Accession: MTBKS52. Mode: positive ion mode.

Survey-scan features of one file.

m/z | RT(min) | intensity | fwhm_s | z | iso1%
111.985 | 5.49 | 2.1e1 | 9 | - | -
744.212 | 5.50 | 2.0e1 | 4 | - | -
143.965 | 5.50 | 1.2e1 | 6 | - | -
145.934 | 5.50 | 1.1e1 | 5 | - | -
745.199 | 5.51 | 4.1e1 | 4 | 1 | 42
833.263 | 5.51 | 2.4e1 | 3 | - | -
331.085 | 5.52 | 2.1e1 | 6 | - | -
773.203 | 5.53 | 9.9e0 | 5 | - | -
671.194 | 5.54 | 1.9e1 | 3 | - | -
186.962 | 5.56 | 4.2e1 | 5 | - | -
145.931 | 5.56 | 1.6e1 | 5 | - | -
715.188 | 5.57 | 4.2e1 | 5 | - | -
835.269 | 5.57 | 1.4e1 | 3 | - | -
285.173 | 5.57 | 1.2e1 | 3 | - | -
139.991 | 5.57 | 9.9e0 | 6 | - | -
141.963 | 5.60 | 3.5e1 | 25 | - | -
171.994 | 5.61 | 1.1e1 | 4 | - | -
468.245 | 5.62 | 1.6e1 | 4 | - | -
114.973 | 5.62 | 1.4e1 | 12 | - | -
159.964 | 5.63 | 1.2e1 | 4 | - | -
102.014 | 5.66 | 1.2e1 | 6 | - | -
149.958 | 5.66 | 9.1e0 | 5 | - | -
171.999 | 5.67 | 1.1e1 | 4 | - | -
803.229 | 5.68 | 2.1e1 | 5 | - | -
169.982 | 5.68 | 1.7e1 | 7 | - | -
567.174 | 5.70 | 4.7e1 | 4 | - | -
739.190 | 5.70 | 2.0e1 | 4 | - | -
742.207 | 5.72 | 3.3e1 | 4 | - | -
112.957 | 5.72 | 1.1e1 | 4 | - | -
213.151 | 5.77 | 4.9e1 | 4 | - | -
331.088 | 5.78 | 2.1e1 | 5 | - | -
549.117 | 5.78 | 1.5e1 | 4 | - | -
169.985 | 5.78 | 1.5e1 | 6 | - | -
102.012 | 5.84 | 1.2e1 | 5 | - | -
219.102 | 5.85 | 9.1e0 | 5 | - | -
111.983 | 5.86 | 2.2e1 | 5 | - | -
154.993 | 5.87 | 1.3e1 | 8 | - | -
158.007 | 5.89 | 2.6e1 | 27 | - | -
115.968 | 5.89 | 1.5e1 | 14 | - | -
145.935 | 5.89 | 1.3e1 | 4 | - | -
237.961 | 5.91 | 2.2e1 | 4 | - | -
117.962 | 5.91 | 1.1e1 | 6 | - | -
527.162 | 5.94 | 1.2e1 | 2 | - | -
156.970 | 5.94 | 1.1e1 | 6 | - | -
139.993 | 5.94 | 1.1e1 | 5 | - | -
1464.198 | 5.96 | 3.4e1 | 5 | - | -
1279.513 | 5.96 | 9.1e0 | 4 | - | -
182.969 | 5.97 | 9.4e0 | 6 | - | -
145.937 | 5.99 | 1.6e1 | 3 | - | -
745.208 | 5.99 | 1.5e1 | 3 | 1 | 33
1467.216 | 5.99 | 1.2e1 | 4 | - | -
111.983 | 6.00 | 1.7e1 | 5 | - | -
282.061 | 6.00 | 1.1e1 | 4 | - | -
211.140 | 6.01 | 3.1e1 | 4 | - | -
130.009 | 6.01 | 1.5e1 | 24 | - | -
141.963 | 6.02 | 3.6e1 | 14 | - | -
139.985 | 6.04 | 9.1e0 | 3 | - | -
149.962 | 6.05 | 9.1e0 | 3 | - | -
659.201 | 6.07 | 3.8e1 | 4 | 1 | 39
145.931 | 6.07 | 1.6e1 | 9 | - | -
1048.581 | 6.07 | 1.1e1 | 5 | - | -
111.522 | 6.07 | 1.0e1 | 13 | - | -
775.206 | 6.08 | 2.8e1 | 3 | - | -
112.961 | 6.09 | 1.8e1 | 4 | - | -
114.972 | 6.09 | 1.5e1 | 5 | - | -
130.009 | 6.09 | 1.5e1 | 24 | - | -
171.996 | 6.11 | 1.5e1 | 4 | - | -
102.012 | 6.11 | 1.0e1 | 12 | - | -
117.962 | 6.11 | 1.0e1 | 10 | - | -
169.979 | 6.11 | 1.8e1 | 5 | - | -
115.970 | 6.11 | 1.5e1 | 8 | - | -
527.155 | 6.11 | 1.1e1 | 6 | - | -
690.207 | 6.13 | 2.3e1 | 6 | - | -
139.989 | 6.14 | 1.2e1 | 2 | - | -
184.996 | 6.14 | 9.7e0 | 7 | - | -
143.041 | 6.16 | 1.1e1 | 2 | - | -
112.957 | 6.16 | 1.1e1 | 5 | - | -
159.964 | 6.18 | 1.3e1 | 4 | - | -
478.138 | 6.19 | 1.0e1 | 4 | - | -
141.965 | 6.21 | 2.9e1 | 5 | - | -
823.346 | 6.22 | 1.7e1 | 4 | - | -
102.016 | 6.22 | 1.9e1 | 7 | - | -
169.984 | 6.24 | 1.8e1 | 7 | - | -
643.164 | 6.24 | 1.4e1 | 3 | - | -
824.326 | 6.24 | 1.2e1 | 4 | - | -
111.989 | 6.26 | 1.6e1 | 4 | - | -
186.961 | 6.27 | 4.2e1 | 11 | - | -
689.212 | 6.27 | 2.1e1 | 3 | - | -
184.986 | 6.28 | 1.2e1 | 3 | - | -
287.059 | 6.29 | 3.9e1 | 5 | - | -
159.967 | 6.29 | 1.2e1 | 7 | - | -
431.135 | 6.30 | 1.6e1 | 4 | - | -
197.157 | 6.32 | 1.2e1 | 5 | - | -
179.147 | 6.33 | 2.5e1 | 5 | - | -
100.509 | 6.33 | 1.4e1 | 43 | - | -
102.011 | 6.33 | 9.7e0 | 2 | - | -
613.155 | 6.33 | 1.4e1 | 5 | - | -
161.134 | 6.33 | 1.4e1 | 4 | - | -
714.299 | 6.34 | 1.6e1 | 3 | - | -
481.314 | 6.35 | 2.9e1 | 6 | - | -
301.255 | 6.35 | 1.9e1 | 3 | - | -
154.995 | 6.36 | 1.5e1 | 4 | - | -
442.276 | 6.37 | 1.1e1 | 3 | - | -
281.235 | 6.38 | 1.5e1 | 6 | - | -
141.964 | 6.40 | 3.3e1 | 8 | - | -
130.012 | 6.41 | 1.3e1 | 3 | - | -
159.970 | 6.42 | 1.6e1 | 5 | - | -
547.289 | 6.43 | 1.8e1 | 4 | - | -
114.971 | 6.43 | 1.3e1 | 5 | - | -
195.141 | 6.44 | 1.0e1 | 3 | - | -
110.020 | 6.44 | 2.4e1 | 27 | - | -
112.962 | 6.44 | 1.6e1 | 6 | - | -
169.982 | 6.45 | 1.7e1 | 9 | - | -
115.970 | 6.46 | 1.4e1 | 4 | - | -
102.013 | 6.46 | 1.4e1 | 6 | - | -
405.119 | 6.47 | 1.0e1 | 5 | - | -
100.510 | 6.49 | 1.6e1 | 9 | - | -
111.985 | 6.49 | 2.6e1 | 11 | - | -
143.961 | 6.50 | 1.1e1 | 4 | - | -
154.990 | 6.51 | 1.8e1 | 7 | - | -
102.016 | 6.51 | 1.1e1 | 4 | - | -
111.521 | 6.52 | 1.0e1 | 10 | - | -
112.958 | 6.55 | 1.5e1 | 5 | - | -
139.990 | 6.55 | 1.3e1 | 3 | - | -
169.981 | 6.59 | 1.6e1 | 6 | - | -
115.969 | 6.60 | 2.5e1 | 12 | - | -
182.974 | 6.60 | 1.1e1 | 4 | - | -
567.325 | 6.61 | 1.1e1 | 4 | - | -
114.974 | 6.62 | 1.1e1 | 8 | - | -
158.009 | 6.63 | 2.5e1 | 4 | - | -
111.983 | 6.64 | 2.2e1 | 5 | - | -
112.963 | 6.64 | 1.6e1 | 8 | - | -
141.961 | 6.66 | 3.8e1 | 17 | - | -
158.006 | 6.66 | 2.7e1 | 31 | - | -
800.299 | 6.66 | 1.1e1 | 2 | - | -
111.522 | 6.68 | 9.1e0 | 6 | - | -
241.889 | 6.69 | 1.2e1 | 3 | - | -
111.987 | 6.70 | 2.7e1 | 22 | - | -
117.936 | 6.72 | 1.0e1 | 5 | - | -
141.965 | 6.73 | 3.6e1 | 3 | - | -
143.965 | 6.77 | 1.7e1 | 9 | - | -
102.012 | 6.77 | 1.5e1 | 9 | - | -
112.516 | 6.77 | 1.0e1 | 10 | - | -
102.017 | 6.78 | 1.4e1 | 4 | - | -
156.968 | 6.78 | 1.1e1 | 10 | - | -
241.886 | 6.79 | 1.3e1 | 6 | - | -
111.518 | 6.79 | 9.1e0 | 7 | - | -
145.932 | 6.82 | 1.5e1 | 6 | - | -
100.509 | 6.84 | 1.4e1 | 11 | - | -
171.996 | 6.89 | 1.8e1 | 12 | - | -
169.980 | 6.89 | 1.3e1 | 3 | - | -
139.988 | 6.91 | 1.4e1 | 6 | - | -
158.004 | 6.92 | 3.2e1 | 11 | - | -
140.998 | 6.94 | 1.0e1 | 6 | - | -
112.516 | 6.94 | 9.1e0 | 3 | - | -
159.970 | 6.95 | 1.6e1 | 21 | - | -
112.959 | 6.97 | 1.4e1 | 7 | - | -
143.962 | 6.97 | 1.3e1 | 5 | - | -
110.020 | 6.98 | 2.5e1 | 29 | - | -
130.013 | 6.98 | 1.8e1 | 15 | - | -
169.983 | 6.98 | 1.4e1 | 7 | - | -
557.179 | 7.01 | 1.8e1 | 4 | - | -
599.310 | 7.02 | 3.5e1 | 5 | - | -
158.008 | 7.02 | 1.9e1 | 7 | - | -
145.929 | 7.02 | 1.7e1 | 12 | - | -
600.303 | 7.03 | 1.3e1 | 2 | - | -
497.153 | 7.04 | 2.5e1 | 5 | - | -
117.937 | 7.04 | 1.5e1 | 3 | - | -
333.087 | 7.04 | 1.1e1 | 4 | - | -
143.963 | 7.05 | 1.4e1 | 4 | - | -
141.963 | 7.07 | 3.9e1 | 12 | - | -
145.935 | 7.09 | 1.5e1 | 5 | - | -
430.002 | 7.09 | 1.1e1 | 3 | - | -
333.092 | 7.09 | 2.2e1 | 2 | - | -
303.879 | 7.10 | 1.0e1 | 3 | - | -
114.973 | 7.10 | 9.8e0 | 11 | - | -
158.006 | 7.12 | 2.3e1 | 5 | - | -
115.967 | 7.12 | 1.9e1 | 13 | - | -
130.011 | 7.12 | 1.5e1 | 5 | - | -
383.159 | 7.13 | 2.6e1 | 4 | - | -
385.149 | 7.13 | 2.1e1 | 3 | - | -
301.073 | 7.16 | 4.7e1 | 6 | - | -
266.067 | 7.18 | 5.1e1 | 6 | - | -
360.279 | 7.18 | 3.3e1 | 4 | - | -
374.298 | 7.18 | 2.4e1 | 5 | - | -
267.069 | 7.18 | 2.0e1 | 5 | - | -
681.396 | 7.18 | 1.3e1 | 4 | - | -
362.147 | 7.18 | 1.0e1 | 4 | - | -
352.227 | 7.19 | 3.6e1 | 3 | - | -
307.094 | 7.19 | 2.9e1 | 7 | - | -
387.148 | 7.19 | 1.2e1 | 3 | - | -
171.996 | 7.20 | 1.3e1 | 4 | - | -
557.177 | 7.20 | 1.3e1 | 4 | - | -
141.961 | 7.22 | 3.7e1 | 5 | - | -
159.970 | 7.23 | 1.4e1 | 4 | - | -
315.247 | 7.24 | 1.1e1 | 3 | - | -
598.310 | 7.24 | 1.0e1 | 5 | - | -
143.963 | 7.25 | 1.2e1 | 9 | - | -
112.516 | 7.25 | 1.0e1 | 4 | - | -
112.965 | 7.26 | 1.5e1 | 8 | - | -
102.014 | 7.26 | 1.1e1 | 19 | - | -
141.966 | 7.27 | 3.5e1 | 8 | - | -
158.003 | 7.27 | 3.0e1 | 6 | - | -
169.979 | 7.29 | 2.2e1 | 8 | - | -
616.291 | 7.29 | 1.2e1 | 4 | - | -
102.017 | 7.30 | 9.8e0 | 7 | - | -
117.933 | 7.30 | 9.1e0 | 2 | - | -
111.521 | 7.31 | 1.3e1 | 10 | - | -
141.962 | 7.31 | 3.6e1 | 5 | - | -
154.995 | 7.32 | 1.9e1 | 3 | - | -
169.985 | 7.32 | 1.7e1 | 3 | - | -
241.891 | 7.35 | 1.3e1 | 8 | - | -
130.011 | 7.36 | 1.8e1 | 14 | - | -
112.961 | 7.37 | 1.5e1 | 8 | - | -
171.997 | 7.37 | 1.6e1 | 10 | - | -
114.972 | 7.37 | 1.1e1 | 8 | - | -
169.982 | 7.39 | 2.2e1 | 5 | - | -
102.012 | 7.39 | 1.0e1 | 6 | - | -
111.989 | 7.40 | 2.2e1 | 2 | - | -
226.185 | 7.40 | 2.1e1 | 6 | - | -
303.894 | 7.40 | 1.1e1 | 7 | - | -
236.941 | 7.41 | 9.1e0 | 9 | - | -
141.966 | 7.42 | 4.3e1 | 4 | - | -
186.964 | 7.42 | 4.0e1 | 5 | - | -
115.968 | 7.43 | 2.0e1 | 16 | - | -
100.509 | 7.44 | 2.0e1 | 5 | - | -
158.007 | 7.46 | 2.9e1 | 16 | - | -
145.932 | 7.47 | 1.8e1 | 7 | - | -
141.962 | 7.48 | 3.7e1 | 3 | - | -
154.998 | 7.48 | 1.6e1 | 8 | - | -
184.984 | 7.49 | 1.0e1 | 6 | - | -
140.999 | 7.50 | 9.4e0 | 7 | - | -
154.995 | 7.52 | 2.1e1 | 6 | - | -
111.524 | 7.52 | 1.1e1 | 7 | - | -
111.987 | 7.53 | 2.1e1 | 4 | - | -
117.938 | 7.53 | 9.5e0 | 5 | - | -
165.129 | 7.54 | 4.4e1 | 6 | - | -
112.965 | 7.54 | 1.4e1 | 6 | - | -
147.121 | 7.55 | 2.7e1 | 7 | - | -
613.308 | 7.55 | 1.2e1 | 4 | - | -
113.017 | 7.56 | 1.2e1 | 13 | - | -
196.146 | 7.57 | 1.6e1 | 3 | - | -
130.009 | 7.57 | 1.2e1 | 4 | - | -
171.992 | 7.58 | 1.3e1 | 5 | - | -
172.001 | 7.59 | 1.3e1 | 8 | - | -
149.138 | 7.60 | 4.5e1 | 6 | - | -
389.163 | 7.60 | 1.7e1 | 5 | - | -
369.204 | 7.60 | 1.4e1 | 4 | - | -
387.173 | 7.61 | 3.7e1 | 5 | - | -
182.978 | 7.61 | 1.3e1 | 3 | - | -
325.100 | 7.61 | 9.1e0 | 4 | - | -
177.130 | 7.62 | 2.9e1 | 4 | - | -
308.090 | 7.62 | 2.0e1 | 3 | - | -
267.073 | 7.63 | 2.4e1 | 3 | - | -
159.119 | 7.63 | 2.1e1 | 4 | - | -
348.276 | 7.63 | 1.8e1 | 4 | - | -
386.175 | 7.63 | 1.2e1 | 2 | - | -
599.333 | 7.64 | 2.3e1 | 4 | - | -
165.128 | 7.64 | 1.4e1 | 4 | - | -
323.079 | 7.65 | 1.0e1 | 4 | - | -
100.509 | 7.66 | 1.4e1 | 4 | - | -
369.015 | 7.66 | 9.1e0 | 4 | - | -
268.084 | 7.67 | 3.3e1 | 8 | - | -
112.958 | 7.67 | 1.2e1 | 6 | - | -
156.967 | 7.67 | 1.1e1 | 3 | - | -
267.116 | 7.68 | 3.3e1 | 4 | - | -
280.094 | 7.68 | 2.2e1 | 4 | - | -
111.522 | 7.70 | 1.1e1 | 12 | - | -
133.106 | 7.70 | 2.7e1 | 7 | - | -
182.979 | 7.70 | 1.1e1 | 5 | - | -
145.937 | 7.70 | 1.1e1 | 4 | - | -
137.136 | 7.71 | 3.7e1 | 4 | - | -
119.086 | 7.71 | 3.6e1 | 6 | - | -
750.314 | 7.71 | 2.3e1 | 4 | - | -
121.105 | 7.71 | 1.8e1 | 6 | - | -
181.151 | 7.71 | 1.0e1 | 3 | - | -
123.079 | 7.71 | 9.1e0 | 3 | - | -
162.141 | 7.72 | 4.6e1 | 6 | - | -
133.103 | 7.72 | 3.9e1 | 4 | - | -
135.119 | 7.72 | 3.8e1 | 4 | - | -
105.073 | 7.72 | 2.2e1 | 2 | - | -
297.104 | 7.72 | 1.6e1 | 3 | - | -
454.279 | 7.72 | 1.4e1 | 5 | - | -
718.375 | 7.72 | 9.1e0 | 2 | - | -
154.996 | 7.75 | 1.9e1 | 9 | - | -
111.986 | 7.77 | 2.0e1 | 5 | - | -
130.012 | 7.77 | 1.2e1 | 4 | - | -
169.982 | 7.78 | 1.9e1 | 5 | - | -
156.972 | 7.78 | 1.1e1 | 3 | - | -
172.000 | 7.78 | 1.0e1 | 5 | - | -
115.966 | 7.79 | 1.5e1 | 5 | - | -
145.938 | 7.80 | 1.7e1 | 3 | - | -
159.966 | 7.81 | 1.4e1 | 6 | - | -
114.970 | 7.82 | 1.3e1 | 7 | - | -
102.015 | 7.83 | 1.2e1 | 3 | - | -
111.518 | 7.84 | 1.2e1 | 4 | - | -
258.887 | 7.84 | 1.1e1 | 4 | - | -
115.965 | 7.85 | 1.6e1 | 3 | - | -
117.934 | 7.85 | 9.2e0 | 5 | - | -
100.510 | 7.86 | 1.8e1 | 17 | - | -
158.005 | 7.87 | 2.7e1 | 29 | - | -
139.992 | 7.88 | 2.0e1 | 18 | - | -
171.998 | 7.89 | 1.4e1 | 4 | - | -
102.013 | 7.90 | 1.1e1 | 3 | - | -
143.962 | 7.91 | 1.6e1 | 5 | - | -
145.936 | 7.91 | 1.5e1 | 4 | - | -
156.972 | 7.92 | 1.2e1 | 2 | - | -
682.264 | 7.93 | 2.0e1 | 5 | - | -
241.885 | 7.93 | 1.9e1 | 7 | - | -
115.969 | 7.93 | 1.8e1 | 7 | - | -
258.235 | 7.93 | 1.5e1 | 4 | - | -
257.229 | 7.94 | 3.3e1 | 6 | - | -
602.353 | 7.95 | 2.7e1 | 5 | - | -
679.273 | 7.95 | 1.9e1 | 5 | - | -
283.248 | 7.96 | 2.9e1 | 7 | - | -
171.997 | 7.97 | 2.4e1 | 3 | - | -
505.289 | 7.97 | 2.2e1 | 5 | - | -
130.011 | 7.97 | 1.2e1 | 3 | - | -
114.974 | 7.97 | 1.1e1 | 2 | - | -
113.014 | 7.97 | 1.1e1 | 5 | - | -
532.290 | 7.98 | 1.6e1 | 5 | - | -
513.290 | 7.99 | 2.2e1 | 5 | - | -
636.221 | 8.00 | 2.3e1 | 3 | - | -
115.964 | 8.01 | 1.5e1 | 7 | - | -
141.002 | 8.01 | 1.1e1 | 4 | - | -
141.965 | 8.03 | 3.2e1 | 8 | - | -
112.962 | 8.04 | 2.2e1 | 14 | - | -
158.005 | 8.05 | 2.5e1 | 8 | - | -
241.885 | 8.05 | 1.5e1 | 4 | - | -
223.990 | 8.05 | 1.0e1 | 3 | - | -
139.993 | 8.06 | 2.2e1 | 5 | - | -
102.018 | 8.08 | 1.1e1 | 4 | - | -
111.986 | 8.08 | 2.8e1 | 10 | - | -
549.313 | 8.08 | 1.8e1 | 3 | - | -
557.167 | 8.08 | 1.3e1 | 4 | - | -
158.011 | 8.10 | 2.4e1 | 6 | - | -
100.512 | 8.10 | 1.6e1 | 5 | - | -
111.523 | 8.11 | 1.4e1 | 7 | - | -
149.028 | 8.16 | 9.1e0 | 11 | - | -
141.965 | 8.18 | 3.8e1 | 4 | - | -
115.967 | 8.18 | 1.9e1 | 9 | - | -
139.989 | 8.19 | 1.7e1 | 7 | - | -
182.982 | 8.19 | 1.1e1 | 4 | - | -
111.988 | 8.19 | 2.0e1 | 3 | - | -
159.969 | 8.20 | 1.3e1 | 14 | - | -
145.935 | 8.22 | 1.5e1 | 7 | - | -
102.012 | 8.23 | 1.2e1 | 4 | - | -
143.957 | 8.23 | 9.2e0 | 5 | - | -
130.009 | 8.24 | 1.5e1 | 6 | - | -
112.959 | 8.24 | 1.4e1 | 5 | - | -
141.963 | 8.25 | 3.8e1 | 17 | - | -
228.199 | 8.26 | 4.4e1 | 4 | - | -
114.975 | 8.26 | 1.2e1 | 8 | - | -
158.008 | 8.27 | 2.7e1 | 10 | - | -
100.508 | 8.27 | 1.8e1 | 12 | - | -
111.989 | 8.30 | 2.8e1 | 13 | - | -
184.988 | 8.31 | 1.5e1 | 5 | - | -
115.970 | 8.32 | 2.7e1 | 5 | - | -
193.164 | 8.32 | 1.3e1 | 5 | - | -
113.015 | 8.32 | 1.3e1 | 4 | - | -
158.004 | 8.33 | 3.1e1 | 18 | - | -
186.963 | 8.34 | 5.2e1 | 10 | - | -
154.991 | 8.34 | 1.7e1 | 9 | - | -
102.017 | 8.35 | 1.8e1 | 8 | - | -
154.995 | 8.35 | 1.7e1 | 7 | - | -
156.967 | 8.36 | 9.4e0 | 4 | - | -
184.983 | 8.37 | 1.4e1 | 4 | - | -
114.970 | 8.37 | 9.8e0 | 3 | - | -
111.984 | 8.39 | 2.6e1 | 11 | - | -
145.931 | 8.41 | 1.3e1 | 6 | - | -
143.970 | 8.41 | 1.0e1 | 6 | - | -
130.010 | 8.42 | 1.6e1 | 8 | - | -
139.991 | 8.44 | 1.9e1 | 12 | - | -
171.998 | 8.45 | 1.4e1 | 13 | - | -
126.960 | 8.46 | 1.0e1 | 3 | - | -
102.018 | 8.46 | 1.3e1 | 5 | - | -
241.888 | 8.47 | 1.7e1 | 16 | - | -
241.890 | 8.50 | 1.8e1 | 8 | - | -
154.994 | 8.52 | 1.6e1 | 4 | - | -
111.520 | 8.54 | 1.6e1 | 8 | - | -
113.017 | 8.55 | 1.0e1 | 13 | - | -
143.965 | 8.56 | 1.7e1 | 7 | - | -
159.965 | 8.56 | 1.2e1 | 4 | - | -
112.962 | 8.57 | 1.6e1 | 11 | - | -
112.519 | 8.57 | 1.1e1 | 3 | - | -
169.981 | 8.58 | 1.6e1 | 6 | - | -
141.964 | 8.61 | 4.1e1 | 14 | - | -
156.977 | 8.63 | 1.4e1 | 6 | - | -
139.994 | 8.63 | 1.9e1 | 12 | - | -
145.936 | 8.64 | 1.4e1 | 4 | - | -
112.520 | 8.66 | 1.1e1 | 9 | - | -
117.937 | 8.67 | 9.5e0 | 4 | - | -
111.986 | 8.68 | 2.5e1 | 11 | - | -
115.966 | 8.68 | 2.0e1 | 11 | - | -
111.519 | 8.68 | 1.3e1 | 9 | - | -
156.967 | 8.68 | 1.2e1 | 4 | - | -
258.899 | 8.68 | 1.2e1 | 5 | - | -
111.523 | 8.69 | 1.3e1 | 5 | - | -
158.008 | 8.70 | 2.4e1 | 15 | - | -
184.992 | 8.70 | 1.6e1 | 14 | - | -
